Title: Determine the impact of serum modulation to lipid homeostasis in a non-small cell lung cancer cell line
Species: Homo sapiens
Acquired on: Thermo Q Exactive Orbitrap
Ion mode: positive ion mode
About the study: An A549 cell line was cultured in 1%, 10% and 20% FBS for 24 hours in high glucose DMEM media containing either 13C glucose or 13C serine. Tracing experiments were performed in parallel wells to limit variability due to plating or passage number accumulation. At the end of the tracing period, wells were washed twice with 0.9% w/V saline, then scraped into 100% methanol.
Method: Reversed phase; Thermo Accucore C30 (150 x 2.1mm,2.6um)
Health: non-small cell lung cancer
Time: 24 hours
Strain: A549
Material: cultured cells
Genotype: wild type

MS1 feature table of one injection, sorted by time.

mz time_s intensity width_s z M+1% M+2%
670.653 1268 1.1e5 4 - - -
419.315 1268 1.1e5 189 - - -
556.530 1269 6.9e5 6 1 34 -
636.628 1269 1.8e5 7 1 57 -
621.628 1269 1.7e5 6 1 47 -
283.263 1269 1.6e5 9 - - -
618.618 1269 1.1e5 7 - - -
822.673 1270 2.1e5 23 - - -
561.486 1270 1.8e5 7 1 41 -
1142.367 1270 1.3e5 5 - - -
384.193 1270 1.0e5 162 - - -
1143.368 1271 1.9e5 4 1 81 54
817.653 1272 2.6e5 6 1 63 21
552.274 1272 1.3e5 124 - - -
812.698 1273 4.6e5 7 1 48 -
834.768 1274 1.0e5 5 - - -
856.723 1274 1.9e5 6 - - -
1063.301 1275 1.7e5 5 2 185 -
934.880 1277 1.1e5 5 1 60 -
823.735 1277 1.0e5 8 - - -
880.760 1277 1.1e5 7 1 45 -
684.613 1278 7.5e5 8 1 41 10
647.558 1278 5.4e5 6 1 41 -
607.566 1278 4.6e5 6 1 37 -
587.584 1278 1.8e5 5 - - -
517.509 1278 1.7e5 23 - - -
689.568 1278 1.2e5 8 - - -
572.523 1278 1.0e5 19 - - -
341.305 1279 2.6e5 9 1 22 -
676.660 1279 1.4e5 6 - - -
330.330 1279 9.8e4 6 - - -
612.664 1280 2.5e5 6 1 41 72
608.650 1280 2.2e5 6 1 56 -
586.577 1280 1.7e5 6 - - -
618.591 1280 1.7e5 5 - - -
630.632 1280 1.3e5 5 - - -
619.656 1280 1.3e5 6 - - -
316.284 1280 1.2e5 5 - - -
580.605 1280 1.1e5 5 - - -
326.317 1280 1.0e5 5 - - -
623.669 1280 1.0e5 5 - - -
600.623 1280 3.7e5 5 1 31 -
598.616 1280 3.2e5 6 1 42 -
610.656 1280 2.9e5 5 1 44 -
596.609 1280 2.5e5 5 1 47 -
620.598 1280 2.4e5 6 - - -
622.605 1280 2.4e5 6 1 34 -
602.629 1280 2.3e5 6 1 39 -
606.642 1280 1.9e5 6 1 50 -
830.719 1280 1.8e5 19 - - -
615.643 1280 1.7e5 6 1 43 108
624.611 1280 1.7e5 6 1 39 -
627.683 1280 1.6e5 5 - - -
613.636 1280 1.5e5 5 1 56 -
328.324 1280 1.5e5 5 - - -
604.637 1280 1.5e5 5 1 45 -
619.595 1280 1.4e5 8 - - -
625.676 1280 1.4e5 5 1 39 -
629.690 1280 1.4e5 5 - - -
582.611 1280 1.3e5 5 - - -
616.676 1280 1.2e5 5 - - -
628.624 1280 1.1e5 5 - - -
631.697 1280 1.1e5 5 - - -
616.585 1280 1.0e5 5 - - -
595.606 1280 1.0e5 6 - - -
1101.312 1283 4.8e5 5 2 107 -
1100.310 1283 1.7e5 5 - - -
1216.385 1283 1.2e5 5 1 101 105
551.483 1283 1.2e5 188 - - -
831.723 1284 1.1e5 16 - - -
1100.810 1284 3.4e5 6 - - -
829.716 1284 3.4e5 19 - - -
788.894 1284 1.1e5 6 - - -
834.677 1286 1.1e5 9 1 74 83
830.663 1287 2.9e5 7 1 55 43
666.698 1287 6.1e5 5 1 43 83
664.691 1287 5.4e5 5 1 51 -
632.634 1287 5.3e5 5 1 45 34
662.685 1287 4.6e5 5 1 54 -
672.626 1287 4.5e5 6 1 53 41
654.658 1287 4.2e5 6 1 43 91
670.712 1287 4.0e5 6 1 44 76
660.678 1287 3.0e5 5 1 57 -
680.745 1287 2.7e5 5 1 43 70
658.671 1287 2.5e5 6 1 49 -
674.724 1287 2.3e5 5 1 44 -
676.732 1287 2.1e5 5 1 49 -
688.680 1287 2.0e5 5 1 48 93
650.694 1287 1.9e5 5 1 44 80
686.673 1287 1.8e5 5 1 49 -
684.758 1287 1.7e5 6 - - -
676.640 1287 1.7e5 5 1 44 67
636.648 1287 1.4e5 6 - - -
638.653 1287 1.2e5 5 - - -
654.706 1287 1.1e5 5 - - -
678.738 1288 2.4e5 5 1 53 -
646.681 1288 1.8e5 6 1 54 91
684.666 1288 1.6e5 6 1 45 -
692.693 1288 1.5e5 5 1 53 -
355.368 1288 1.1e5 230 - - -
680.654 1288 1.0e5 6 1 57 84
644.674 1288 1.2e5 5 1 53 -
606.601 1289 1.2e5 15 - - -
820.848 1290 1.6e5 10 1 60 -
1137.319 1291 1.4e5 5 2 217 -
732.616 1292 8.3e5 6 1 47 9
605.598 1292 2.3e5 17 - - -
828.684 1292 1.3e5 20 1 58 -
737.572 1292 1.9e5 7 1 54 -
554.551 1294 1.3e5 11 - - -
800.716 1294 1.0e5 6 1 57 -
744.653 1294 5.7e5 8 1 63 -
737.551 1294 4.2e5 7 1 45 -
716.622 1294 2.9e5 5 1 49 -
702.593 1295 2.4e5 7 1 32 -
1291.405 1295 1.5e5 5 1 82 73
630.332 1295 1.4e5 103 - - -
300.061 1296 1.1e5 189 - - -
907.755 1297 2.3e5 19 - - -
796.702 1298 4.2e5 8 1 55 18
903.742 1298 3.2e5 20 - - -
909.763 1298 1.6e5 20 1 52 59
801.658 1298 1.1e5 6 - - -
1174.829 1298 2.8e5 6 2 168 -
904.746 1299 2.3e5 18 - - -
790.837 1299 2.2e5 8 1 60 -
652.660 1299 1.8e5 6 1 50 -
917.790 1300 1.1e5 18 - - -
919.796 1300 1.1e5 16 1 57 -
908.760 1301 1.4e5 22 - - -
885.754 1301 1.1e5 34 - - -
898.726 1301 3.7e5 18 1 53 49
905.749 1301 2.8e5 18 1 60 -
554.533 1301 2.3e5 96 - - -
505.496 1301 1.3e5 33 1 45 -
888.764 1301 1.2e5 32 - - -
901.736 1302 3.2e5 19 1 80 -
531.525 1302 1.7e5 20 1 46 -
830.700 1304 2.1e5 20 - - -
892.777 1304 1.2e5 29 - - -
889.767 1304 1.6e5 35 - - -
1211.338 1305 1.3e5 5 2 184 -
831.702 1305 1.1e5 22 - - -
890.771 1306 1.1e5 30 - - -
843.731 1306 3.4e5 15 1 49 -
537.506 1307 4.2e5 124 1 36 -
891.774 1308 1.8e5 33 - - -
872.710 1309 2.6e5 34 - - -
875.720 1309 2.2e5 28 - - -
878.731 1310 1.4e5 30 - - -
895.787 1310 1.4e5 32 1 48 -
283.263 1311 1.7e5 8 - - -
713.706 1311 1.0e5 6 - - -
589.517 1311 3.5e5 7 1 36 -
311.294 1311 1.7e5 8 - - -
715.714 1311 1.0e5 8 - - -
876.723 1312 1.6e5 33 - - -
874.717 1312 1.2e5 37 - - -
1252.346 1312 1.1e5 6 2 82 -
1248.848 1312 2.1e5 6 2 175 -
879.733 1312 1.9e5 32 - - -
562.577 1312 1.1e5 25 - - -
887.760 1313 1.4e5 33 - - -
877.727 1314 2.2e5 30 - - -
712.645 1315 7.3e5 8 1 48 11
561.573 1315 2.6e5 32 - - -
893.780 1315 1.4e5 36 - - -
969.764 1315 1.6e5 8 1 49 -
717.600 1315 1.3e5 7 1 44 -
880.737 1315 1.2e5 26 - - -
881.741 1316 1.6e5 29 - - -
966.755 1316 1.0e5 8 - - -
887.689 1319 2.1e5 6 1 56 -
636.665 1321 1.1e5 6 - - -
600.557 1322 1.4e5 9 1 32 -
842.726 1322 1.2e5 5 - - -
858.694 1322 1.3e5 6 1 44 -
545.540 1326 1.2e5 23 - - -
1323.866 1327 3.1e5 6 2 119 -
1326.364 1328 1.5e5 5 1 67 -
1323.367 1329 2.8e5 5 - - -
1325.864 1329 2.2e5 6 1 52 -
522.560 1329 1.2e5 5 - - -
486.456 1330 5.1e5 6 1 28 -
752.621 1330 2.7e5 6 1 43 -
832.884 1330 1.6e5 9 1 61 -
512.472 1331 8.0e5 6 1 35 -
756.701 1331 5.4e5 6 - - -
500.472 1331 4.2e5 6 1 37 -
785.738 1331 3.7e5 6 1 58 -
730.685 1331 2.3e5 6 - - -
778.636 1332 4.5e5 6 1 50 16
869.733 1332 1.4e5 8 1 67 -
879.765 1332 1.1e5 8 1 59 83
866.723 1332 1.1e5 8 1 68 -
895.749 1333 1.7e5 9 1 67 40
1359.876 1335 1.5e5 6 2 161 -
465.216 1335 1.0e5 170 - - -
633.629 1336 1.6e5 18 - - -
892.740 1337 1.2e5 14 - - -
417.228 1339 6.0e5 935 1 9 -
301.179 1341 9.9e4 226 - - -
582.563 1343 2.0e5 119 1 47 -
1398.385 1343 1.1e5 6 2 113 -
533.527 1346 1.3e5 28 1 38 -
741.737 1348 1.0e5 5 1 48 107
565.538 1349 2.4e5 741 - - -
997.795 1349 6.2e5 5 1 58 31
745.707 1349 3.9e5 6 1 47 -
994.785 1350 4.8e5 6 1 69 30
985.826 1350 1.4e5 6 1 39 48
968.770 1351 3.0e5 6 1 65 -
979.807 1351 1.2e5 5 1 71 -
971.781 1351 3.4e5 5 1 66 -
981.813 1351 1.6e5 6 1 61 109
311.294 1353 1.9e5 8 - - -
566.541 1353 1.1e5 99 - - -
803.743 1353 1.0e5 10 1 56 83
612.592 1353 8.4e5 7 1 38 5
766.690 1353 9.9e4 12 - - -
740.676 1354 8.6e5 9 1 44 13
617.547 1354 1.7e5 7 1 48 -
559.557 1354 1.2e5 25 - - -
870.738 1354 1.2e5 9 - - -
745.631 1355 1.2e5 8 1 53 -
871.745 1356 1.0e5 8 - - -
628.374 1356 1.2e5 6 - - -
902.747 1363 1.0e5 25 - - -
923.818 1363 9.9e4 18 - - -
874.931 1363 1.0e5 12 - - -
996.800 1364 3.8e5 7 1 73 -
999.810 1364 2.5e5 6 1 55 44
970.784 1364 3.5e5 8 1 77 -
973.795 1364 2.5e5 7 1 59 35
589.602 1364 1.8e5 25 1 45 -
906.761 1364 1.5e5 24 - - -
910.774 1364 1.1e5 19 - - -
903.751 1365 1.7e5 22 1 81 -
921.811 1365 1.3e5 18 - - -
907.764 1365 1.7e5 21 - - -
806.667 1366 5.7e5 6 1 58 -
813.769 1366 5.0e5 6 1 54 17
500.472 1366 2.8e5 6 1 32 -
900.741 1366 2.2e5 23 1 55 -
789.688 1366 1.4e5 5 - - -
919.804 1366 1.1e5 15 1 74 -
540.503 1367 1.0e6 6 1 37 -
784.733 1367 6.6e5 6 - - -
933.813 1367 4.5e5 8 1 54 -
928.735 1367 2.1e5 9 - - -
905.758 1367 1.8e5 24 - - -
972.792 1367 1.2e5 7 - - -
931.806 1367 2.9e5 9 1 85 -
939.833 1367 2.7e5 9 1 42 -
929.800 1367 1.8e5 8 1 85 -
925.724 1367 1.3e5 9 1 71 -
945.852 1367 1.3e5 8 - - -
947.859 1367 1.3e5 7 - - -
949.866 1367 1.2e5 9 - - -
923.851 1368 2.1e5 10 1 56 -
848.630 1368 1.4e5 36 - - -
891.782 1368 1.1e5 23 1 54 91
907.799 1368 7.1e5 8 1 58 88
885.672 1368 6.0e5 6 1 62 22
905.792 1368 5.5e5 6 1 59 -
911.812 1368 4.6e5 9 1 65 67
935.820 1368 4.3e5 10 1 61 93
903.785 1368 4.0e5 6 1 67 -
919.839 1368 2.8e5 9 1 71 82
882.784 1368 1.6e5 6 - - -
908.747 1368 1.4e5 5 1 71 -
902.720 1368 1.4e5 8 - - -
1378.324 1368 1.1e5 22 - - -
806.722 1368 9.9e4 20 - - -
863.691 1369 4.3e5 6 1 58 22
915.830 1369 2.7e5 8 1 86 100
883.789 1369 2.4e5 6 1 67 88
871.748 1369 2.1e5 5 1 64 -
901.779 1369 1.8e5 8 1 84 -
879.775 1369 1.8e5 6 - - -
887.802 1369 1.8e5 6 1 52 89
899.709 1369 1.3e5 8 1 66 -
929.738 1369 1.2e5 9 1 71 -
901.646 1369 1.0e5 5 - - -
868.739 1369 2.4e5 6 1 67 -
891.815 1369 1.9e5 5 1 52 98
881.780 1370 2.5e5 6 - - -
895.828 1370 1.3e5 6 - - -
877.768 1370 1.1e5 4 1 88 -
365.105 1370 1.0e5 142 - - -
754.691 1371 2.2e5 19 1 56 -
1022.816 1371 2.4e5 6 1 80 38
1025.827 1372 1.4e5 6 1 77 105
946.785 1372 3.2e5 12 1 61 -
550.592 1372 1.4e5 6 - - -
949.795 1373 2.7e5 9 - - -
847.822 1373 1.5e5 6 1 62 -
1000.814 1373 1.2e5 8 - - -
1001.817 1374 1.2e5 6 1 71 -
796.738 1375 3.6e5 6 1 47 -
770.722 1379 1.3e5 5 1 47 -
972.801 1379 2.3e5 9 1 73 33
900.781 1382 1.6e5 18 - - -
661.660 1382 1.0e5 19 - - -
896.770 1383 3.5e5 16 - - -
870.754 1383 1.7e5 9 1 59 -
873.763 1384 1.3e5 11 1 54 -
937.796 1386 1.9e5 8 1 67 54
909.772 1386 1.3e5 22 1 57 -
934.785 1386 1.4e5 10 1 78 -
847.829 1387 4.5e5 12 1 50 -
843.815 1387 4.3e5 12 1 65 -
827.762 1387 1.8e5 10 - - -
856.787 1387 1.1e5 15 - - -
848.764 1387 1.1e5 17 - - -
833.782 1388 6.3e5 10 1 52 97
831.776 1388 4.5e5 10 1 68 -
824.751 1388 3.4e5 10 1 69 37
911.780 1388 2.4e5 8 1 52 -
871.837 1388 2.4e5 16 1 59 -
857.862 1388 2.0e5 10 - - -
908.769 1388 1.9e5 8 - - -
828.765 1388 1.6e5 11 - - -
879.865 1388 1.1e5 16 - - -
856.858 1388 1.1e5 11 - - -
868.828 1388 1.1e5 20 - - -
845.822 1388 5.1e5 11 - - -
837.795 1388 4.6e5 11 1 52 89
861.804 1388 3.7e5 16 - - -
794.723 1388 3.6e5 11 - - -
829.769 1388 2.8e5 10 - - -
853.849 1388 2.2e5 12 - - -
1001.827 1388 1.6e5 9 1 80 61
870.834 1388 1.4e5 16 - - -
833.853 1388 1.4e5 9 - - -
828.705 1388 1.0e5 10 - - -
849.764 1389 5.8e5 13 1 51 37
809.773 1389 4.2e5 7 1 51 74
815.794 1389 3.9e5 8 1 57 106
819.807 1389 3.9e5 9 1 64 88
807.767 1389 3.8e5 8 1 56 -
849.835 1389 3.7e5 11 1 49 74
998.816 1389 3.1e5 6 1 79 28
821.742 1389 2.9e5 15 - - -
805.760 1389 2.9e5 8 1 68 -
823.820 1389 2.8e5 9 1 45 75
797.733 1389 2.5e5 8 1 63 38
830.772 1389 2.4e5 10 - - -
803.753 1389 2.3e5 8 1 69 -
827.833 1389 2.1e5 9 - - -
860.801 1389 2.0e5 15 - - -
829.839 1389 1.9e5 10 1 50 91
858.795 1389 1.7e5 15 - - -
802.748 1389 1.2e5 8 - - -
876.854 1389 1.1e5 15 - - -
823.749 1389 6.0e5 10 - - -
841.809 1389 4.0e5 11 1 59 -
813.786 1389 3.1e5 8 1 69 -
865.818 1389 2.6e5 16 1 48 -
840.805 1389 2.3e5 10 - - -
859.869 1389 1.5e5 12 1 53 -
874.848 1389 1.3e5 16 - - -
801.746 1389 1.3e5 7 - - -
858.866 1389 1.1e5 10 - - -
855.856 1390 1.7e5 13 - - -
852.845 1390 1.3e5 10 - - -
826.830 1390 1.1e5 9 - - -
869.831 1390 2.3e5 14 - - -
976.814 1390 1.4e5 5 - - -
828.837 1390 1.1e5 8 - - -
768.707 1391 9.8e5 8 1 49 13
922.785 1391 4.4e5 17 - - -
859.798 1391 3.7e5 14 - - -
863.811 1391 3.1e5 15 1 50 -
846.825 1391 2.5e5 11 - - -
857.791 1391 2.5e5 16 - - -
867.824 1391 2.0e5 16 - - -
939.842 1391 1.9e5 7 1 48 -
791.785 1391 1.2e5 6 - - -
822.745 1391 1.2e5 14 - - -
825.694 1391 1.0e5 16 - - -
847.758 1392 2.2e5 20 - - -
875.851 1392 2.1e5 19 - - -
937.835 1392 1.9e5 10 - - -
773.662 1392 1.6e5 8 1 64 -
855.784 1392 1.5e5 15 - - -
793.791 1392 1.2e5 6 1 64 94
789.777 1392 1.1e5 6 - - -
931.815 1392 1.1e5 5 - - -
934.824 1392 1.0e5 9 - - -
820.738 1392 5.7e5 15 - - -
873.844 1392 2.3e5 16 - - -
795.726 1392 1.7e5 12 - - -
854.852 1392 1.5e5 11 - - -
762.603 1392 1.3e5 14 - - -
1055.795 1392 1.3e5 8 1 66 -
936.832 1392 1.1e5 9 - - -
925.795 1393 3.7e5 12 1 61 73
862.808 1393 2.2e5 16 - - -
877.857 1393 1.4e5 19 1 54 -
